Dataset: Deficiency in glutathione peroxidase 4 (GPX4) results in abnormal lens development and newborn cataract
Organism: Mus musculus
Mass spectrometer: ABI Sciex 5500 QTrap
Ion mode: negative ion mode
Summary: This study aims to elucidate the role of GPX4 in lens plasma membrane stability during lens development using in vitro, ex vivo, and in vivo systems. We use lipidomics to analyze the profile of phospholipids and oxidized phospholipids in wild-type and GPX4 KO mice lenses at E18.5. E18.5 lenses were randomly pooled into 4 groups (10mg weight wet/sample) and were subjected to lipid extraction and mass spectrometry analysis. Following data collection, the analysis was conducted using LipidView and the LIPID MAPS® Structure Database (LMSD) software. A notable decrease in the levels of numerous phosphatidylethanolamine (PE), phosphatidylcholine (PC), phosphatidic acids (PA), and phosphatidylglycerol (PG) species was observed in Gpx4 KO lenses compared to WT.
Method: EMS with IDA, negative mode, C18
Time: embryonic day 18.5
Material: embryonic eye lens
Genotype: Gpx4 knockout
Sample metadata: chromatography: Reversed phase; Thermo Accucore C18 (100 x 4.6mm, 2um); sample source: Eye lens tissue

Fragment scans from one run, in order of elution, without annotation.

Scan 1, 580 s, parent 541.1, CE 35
1. 356.4(74%)
2. 372.4(75%)
3. 396.5(100%)
4. 416.4(56%)
5. 420.4(49%)
6. 460.4(88%)
7. 480.5(64%)
8. 494.7(43%)
9. 500.4(89%)
10. 520.5(60%)

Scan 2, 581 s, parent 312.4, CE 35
1. 110.5(7%)
2. 138.4(15%)
3. 172.2(4%)
4. 184.4(9%)
5. 263.3(4%)
6. 263.8(4%)
7. 272.4(17%)
8. 276.2(11%)
9. 292.5(13%)
10. 312.4(100%)

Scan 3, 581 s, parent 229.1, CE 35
1. 141.1(29%)
2. 144.2(20%)
3. 156.4(11%)
4. 164.4(9%)
5. 178.6(27%)
6. 180.4(54%)
7. 182.6(16%)
8. 184.3(14%)
9. 188.4(79%)
10. 208.4(100%)

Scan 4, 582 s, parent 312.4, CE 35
1. 138.5(29%)
2. 164.3(9%)
3. 217.1(7%)
4. 232.5(13%)
5. 251.2(5%)
6. 263.7(6%)
7. 269.2(6%)
8. 272.2(12%)
9. 292.5(26%)
10. 312.5(100%)

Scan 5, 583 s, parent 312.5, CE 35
1. 138.3(7%)
2. 138.8(6%)
3. 188.3(5%)
4. 208.2(8%)
5. 232.4(7%)
6. 252.4(8%)
7. 263.8(6%)
8. 272.4(17%)
9. 292.3(17%)
10. 312.4(100%)

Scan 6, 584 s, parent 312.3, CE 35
1. 138.2(72%)
2. 139.1(47%)
3. 226.7(100%)
4. 252.0(81%)
5. 263.7(84%)
6. 294.1(25%)

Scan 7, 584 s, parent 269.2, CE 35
1. 164.3(42%)
2. 175.3(15%)
3. 182.3(26%)
4. 184.7(27%)
5. 220.2(17%)
6. 224.3(24%)
7. 228.4(64%)
8. 248.3(100%)
9. 249.4(13%)
10. 269.4(21%)

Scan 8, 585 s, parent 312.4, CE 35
1. 138.4(33%)
2. 208.5(22%)
3. 251.3(12%)
4. 264.1(15%)
5. 271.6(10%)
6. 272.5(8%)
7. 291.2(6%)
8. 292.6(11%)
9. 294.3(6%)
10. 312.5(100%)

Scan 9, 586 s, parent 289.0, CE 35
1. 152.2(42%)
2. 170.5(36%)
3. 184.3(42%)
4. 200.3(39%)
5. 224.7(100%)
6. 228.6(40%)
7. 232.3(88%)
8. 242.5(44%)
9. 248.3(98%)
10. 268.3(74%)

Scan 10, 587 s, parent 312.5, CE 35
1. 208.3(19%)
2. 228.3(6%)
3. 230.8(7%)
4. 244.3(4%)
5. 248.1(2%)
6. 263.3(12%)
7. 264.1(4%)
8. 272.3(15%)
9. 292.4(11%)
10. 312.5(100%)

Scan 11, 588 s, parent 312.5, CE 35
1. 138.0(15%)
2. 160.4(20%)
3. 188.2(36%)
4. 188.6(18%)
5. 206.2(24%)
6. 232.0(20%)
7. 244.6(26%)
8. 263.5(24%)
9. 272.3(100%)
10. 292.2(32%)

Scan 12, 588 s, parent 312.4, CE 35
1. 138.2(21%)
2. 230.3(4%)
3. 263.5(14%)
4. 265.2(5%)
5. 272.4(11%)
6. 292.4(8%)
7. 293.5(9%)
8. 312.5(100%)

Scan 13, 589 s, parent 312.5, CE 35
1. 184.3(5%)
2. 204.4(5%)
3. 208.1(4%)
4. 263.8(8%)
5. 265.8(4%)
6. 272.1(31%)
7. 292.4(23%)
8. 312.5(100%)

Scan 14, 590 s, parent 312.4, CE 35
1. 116.5(15%)
2. 180.3(19%)
3. 232.1(15%)
4. 244.2(32%)
5. 252.5(39%)
6. 263.6(100%)
7. 264.5(29%)
8. 272.2(33%)
9. 276.4(19%)
10. 292.2(24%)

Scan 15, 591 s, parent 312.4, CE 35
1. 252.4(100%)
2. 272.3(42%)
3. 292.4(79%)

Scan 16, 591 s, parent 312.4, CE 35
1. 206.2(2%)
2. 244.2(3%)
3. 264.1(25%)
4. 270.8(5%)
5. 272.4(7%)
6. 276.3(6%)
7. 291.2(1%)
8. 292.4(12%)
9. 312.6(100%)

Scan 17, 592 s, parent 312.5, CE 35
1. 204.4(100%)
2. 228.3(51%)
3. 272.5(81%)
4. 292.2(49%)
5. 294.2(42%)

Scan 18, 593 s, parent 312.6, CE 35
1. 132.2(15%)
2. 206.4(10%)
3. 212.9(16%)
4. 216.4(12%)
5. 244.2(12%)
6. 263.6(13%)
7. 272.3(34%)
8. 276.1(24%)
9. 292.5(14%)
10. 312.5(100%)

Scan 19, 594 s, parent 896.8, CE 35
1. 516.5(50%)
2. 518.8(47%)
3. 536.9(29%)
4. 574.7(26%)
5. 578.6(33%)
6. 731.0(46%)
7. 736.7(46%)
8. 836.7(100%)
9. 876.9(43%)
10. 896.7(50%)

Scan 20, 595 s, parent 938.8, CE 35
1. 374.1(57%)
2. 438.5(57%)
3. 506.7(48%)
4. 570.8(43%)
5. 605.8(52%)
6. 614.7(43%)
7. 634.8(55%)
8. 648.5(57%)
9. 674.6(100%)
10. 694.9(86%)

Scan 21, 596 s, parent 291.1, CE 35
1. 166.3(26%)
2. 186.4(100%)
3. 187.2(11%)
4. 206.4(45%)
5. 210.2(13%)
6. 222.3(12%)
7. 226.4(15%)
8. 230.5(45%)
9. 250.3(20%)
10. 270.4(44%)

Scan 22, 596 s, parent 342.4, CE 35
1. 237.4(8%)
2. 238.4(22%)
3. 239.5(32%)
4. 281.4(12%)
5. 282.5(7%)
6. 298.6(7%)
7. 301.5(10%)
8. 302.3(26%)
9. 322.4(38%)
10. 342.4(100%)

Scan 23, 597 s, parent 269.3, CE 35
1. 180.5(22%)
2. 184.2(23%)
3. 184.9(27%)
4. 188.4(34%)
5. 204.6(100%)
6. 208.5(43%)
7. 209.8(27%)
8. 228.2(42%)
9. 240.5(31%)
10. 248.5(81%)

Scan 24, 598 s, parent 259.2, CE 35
1. 154.3(91%)
2. 156.4(51%)
3. 174.3(100%)
4. 192.5(27%)
5. 198.5(74%)
6. 210.3(33%)
7. 218.4(28%)
8. 230.5(26%)
9. 238.4(61%)
10. 240.1(24%)

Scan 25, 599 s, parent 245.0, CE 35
1. 146.4(12%)
2. 160.8(8%)
3. 178.3(8%)
4. 180.4(98%)
5. 182.4(9%)
6. 184.3(21%)
7. 196.3(12%)
8. 204.3(77%)
9. 216.4(30%)
10. 224.4(100%)

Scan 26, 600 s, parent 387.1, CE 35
1. 171.3(33%)
2. 196.4(44%)
3. 216.2(52%)
4. 238.4(100%)
5. 242.7(32%)
6. 280.5(56%)
7. 326.4(65%)
8. 340.6(53%)
9. 346.5(56%)
10. 366.4(86%)

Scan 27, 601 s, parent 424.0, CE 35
1. 188.9(29%)
2. 297.2(34%)
3. 299.4(47%)
4. 317.5(46%)
5. 319.4(33%)
6. 343.4(46%)
7. 355.4(25%)
8. 363.5(83%)
9. 383.4(44%)
10. 403.4(100%)

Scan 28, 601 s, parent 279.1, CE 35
1. 130.3(23%)
2. 174.3(32%)
3. 192.1(32%)
4. 210.3(57%)
5. 214.5(34%)
6. 218.5(31%)
7. 232.3(100%)
8. 234.6(45%)
9. 238.4(55%)
10. 258.4(69%)

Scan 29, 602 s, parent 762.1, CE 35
1. 171.5(31%)
2. 308.3(92%)
3. 364.3(38%)
4. 454.4(28%)
5. 489.5(27%)
6. 535.3(28%)
7. 537.6(52%)
8. 561.3(49%)
9. 741.6(33%)
10. 761.9(100%)

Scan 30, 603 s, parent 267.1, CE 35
1. 164.5(46%)
2. 178.2(100%)
3. 182.3(27%)
4. 198.2(38%)
5. 206.4(43%)
6. 208.3(23%)
7. 222.5(23%)
8. 226.3(46%)
9. 238.4(59%)
10. 246.3(80%)
